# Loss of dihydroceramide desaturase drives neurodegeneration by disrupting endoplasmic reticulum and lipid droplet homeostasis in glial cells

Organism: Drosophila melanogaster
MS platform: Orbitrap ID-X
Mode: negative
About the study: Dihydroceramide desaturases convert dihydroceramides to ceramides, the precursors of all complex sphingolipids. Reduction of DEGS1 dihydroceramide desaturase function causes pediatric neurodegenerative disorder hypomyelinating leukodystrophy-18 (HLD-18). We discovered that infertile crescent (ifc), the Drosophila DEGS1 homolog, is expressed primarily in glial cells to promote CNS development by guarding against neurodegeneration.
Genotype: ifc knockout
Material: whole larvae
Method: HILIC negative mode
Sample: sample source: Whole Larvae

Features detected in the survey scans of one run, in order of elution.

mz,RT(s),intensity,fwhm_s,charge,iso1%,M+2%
114.936,71,2.0e4,4,-,-,-
112.040,71,1.6e4,5,-,-,-
132.057,71,1.3e4,5,-,-,-
174.077,71,1.2e4,6,-,-,-
764.513,71,3.9e4,3,-,-,-
816.544,71,3.7e4,3,-,-,-
90.010,71,3.5e4,8,-,-,-
202.108,71,2.8e4,3,-,-,-
164.978,71,2.1e4,3,-,-,-
101.026,71,1.9e4,2,-,-,-
139.938,71,1.3e4,8,-,-,-
116.025,71,5.9e4,4,-,-,-
82.030,71,2.3e4,8,-,-,-
168.030,71,1.9e4,3,-,-,-
159.031,71,1.8e4,4,-,-,-
137.036,71,1.8e4,6,-,-,-
135.945,72,1.7e5,7,-,-,-
91.030,72,1.1e5,3,1,8,9
145.087,72,6.1e4,4,-,-,-
818.558,72,5.8e4,2,1,63,-
119.025,72,4.8e4,6,-,-,-
107.025,72,3.5e4,6,-,-,-
192.103,72,3.5e4,3,-,-,-
276.055,72,2.5e4,3,-,-,-
109.041,72,1.8e4,7,-,-,-
474.263,72,1.8e4,4,-,-,-
110.025,72,1.7e4,4,-,-,-
116.018,72,1.5e4,2,-,-,-
191.083,72,1.9e5,2,1,11,-
99.020,72,8.0e4,23,-,-,-
98.025,72,7.4e4,4,-,-,-
141.021,72,5.2e4,5,-,-,-
162.023,72,4.9e4,3,-,-,-
95.980,72,4.8e4,19,-,-,-
175.098,72,4.3e4,4,-,-,-
96.977,72,3.5e4,5,-,-,-
232.119,72,3.4e4,4,-,-,-
714.509,72,3.3e4,9,-,-,-
106.041,72,3.0e4,7,-,-,-
114.936,72,2.8e4,2,-,-,-
